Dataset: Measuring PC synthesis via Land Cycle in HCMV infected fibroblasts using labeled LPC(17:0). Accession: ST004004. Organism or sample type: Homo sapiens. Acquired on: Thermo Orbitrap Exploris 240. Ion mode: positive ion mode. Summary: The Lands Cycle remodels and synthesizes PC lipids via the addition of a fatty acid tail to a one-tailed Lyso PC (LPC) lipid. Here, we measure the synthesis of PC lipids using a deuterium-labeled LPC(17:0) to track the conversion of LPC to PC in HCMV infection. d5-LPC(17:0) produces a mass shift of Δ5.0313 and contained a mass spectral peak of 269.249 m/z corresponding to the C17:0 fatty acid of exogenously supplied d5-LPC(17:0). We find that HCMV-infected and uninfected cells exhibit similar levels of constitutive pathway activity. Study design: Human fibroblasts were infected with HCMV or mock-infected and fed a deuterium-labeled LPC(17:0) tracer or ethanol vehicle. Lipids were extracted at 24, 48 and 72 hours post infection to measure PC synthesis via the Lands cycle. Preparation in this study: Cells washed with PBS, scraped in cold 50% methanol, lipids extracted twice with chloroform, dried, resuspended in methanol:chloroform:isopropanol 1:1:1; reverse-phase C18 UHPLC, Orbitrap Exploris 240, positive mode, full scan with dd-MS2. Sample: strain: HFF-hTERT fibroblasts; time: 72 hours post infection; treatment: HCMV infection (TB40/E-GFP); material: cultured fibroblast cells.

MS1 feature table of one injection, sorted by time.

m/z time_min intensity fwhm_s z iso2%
283.263 4.94 7.5e5 11 - -
535.076 4.94 2.9e5 9 1 -
733.519 4.94 8.7e4 4 - -
390.313 4.95 1.4e5 8 - -
711.505 4.96 9.6e4 4 2 -
932.521 4.97 1.9e5 15 1 -
395.363 4.98 2.2e5 9 - -
482.361 4.98 1.8e5 12 - -
654.434 4.98 1.2e5 17 - -
724.476 4.98 1.1e5 8 - -
419.393 4.98 1.1e5 9 - -
475.297 4.98 9.9e4 24 - -
387.311 4.98 9.4e4 8 - -
271.206 4.98 8.7e4 11 - -
287.237 4.99 5.7e5 10 1 -
536.371 5.00 1.5e5 18 - -
407.371 5.00 1.4e5 6 - -
628.499 5.00 1.2e5 5 - -
667.478 5.00 1.2e5 6 2 -
381.298 5.01 1.9e5 10 1 -
428.373 5.01 1.0e5 13 - -
679.418 5.02 8.1e4 6 - -
406.368 5.04 4.0e5 9 - -
645.466 5.04 1.8e5 6 2 -
427.303 5.04 1.6e5 8 - -
500.395 5.04 1.5e5 21 - -
269.227 5.04 1.5e5 9 - -
623.453 5.04 1.4e5 7 2 -
584.473 5.04 1.1e5 11 - -
351.217 5.04 1.1e5 8 - -
541.402 5.04 9.1e4 6 1 -
676.454 5.05 5.3e5 11 1 -
674.463 5.05 3.6e5 7 1 -
327.229 5.05 2.8e5 8 - -
533.502 5.05 2.4e5 6 1 -
576.304 5.05 1.8e5 6 1 -
382.441 5.05 1.4e5 7 1 -
574.386 5.05 1.1e5 9 - -
554.322 5.06 4.7e5 8 1 -
560.504 5.06 2.6e5 6 1 -
447.272 5.06 1.6e5 8 - -
668.450 5.06 9.7e4 16 - -
582.486 5.06 8.8e4 7 1 -
532.340 5.07 8.4e5 8 1 9
391.321 5.07 2.8e5 8 1 -
520.340 5.07 2.4e5 8 - -
409.379 5.08 5.8e5 7 1 -
694.466 5.08 2.1e5 8 - -
637.305 5.08 1.9e5 4 - -
425.290 5.08 1.8e5 9 1 -
496.421 5.08 1.6e5 6 1 -
465.282 5.08 1.5e5 6 - -
578.405 5.08 1.3e5 6 - -
379.321 5.08 1.3e5 5 - -
323.256 5.08 1.2e5 8 - -
758.561 5.08 1.2e5 6 - -
367.332 5.08 9.1e4 13 - -
403.212 5.08 8.1e4 4 - -
441.299 5.08 8.0e4 12 - -
601.440 5.09 1.4e5 6 2 -
717.507 5.09 1.0e5 6 - -
542.322 5.09 9.8e4 9 1 -
654.332 5.09 9.7e4 6 - -
499.267 5.09 9.4e4 3 - -
424.379 5.09 9.2e4 11 - -
340.216 5.09 8.9e4 8 - -
579.426 5.10 1.3e5 7 2 -
540.447 5.10 1.2e5 9 - -
320.258 5.10 8.8e4 11 - -
268.263 5.11 3.3e5 9 - -
326.305 5.11 2.5e5 8 - -
504.306 5.11 1.7e5 8 1 -
508.376 5.11 1.5e5 11 - -
539.551 5.11 9.9e4 9 - -
325.214 5.11 9.1e4 10 - -
337.329 5.11 8.1e4 6 - -
552.304 5.12 9.6e4 7 - -
367.321 5.13 1.7e5 9 - -
376.319 5.13 1.7e5 7 - -
557.413 5.13 1.2e5 6 2 -
400.181 5.13 9.2e4 32 - -
530.322 5.14 2.0e5 8 - -
452.313 5.14 1.8e5 10 - -
670.511 5.14 9.5e4 6 - -
273.221 5.15 8.8e4 11 - -
508.340 5.16 3.2e5 9 1 -
336.326 5.16 3.2e5 8 - -
664.455 5.16 3.2e5 12 1 -
608.522 5.16 1.4e5 6 - -
505.206 5.16 1.3e5 8 - -
257.248 5.17 8.2e5 7 1 -
239.237 5.17 6.3e5 7 1 -
669.486 5.17 4.8e5 9 1 -
357.281 5.17 4.8e5 6 1 -
529.402 5.17 4.2e5 8 1 -
354.337 5.17 3.8e5 7 - -
482.324 5.17 3.7e5 8 1 -
397.273 5.17 3.5e5 6 - -
416.354 5.17 3.0e5 6 1 -
388.323 5.17 2.7e5 7 1 -
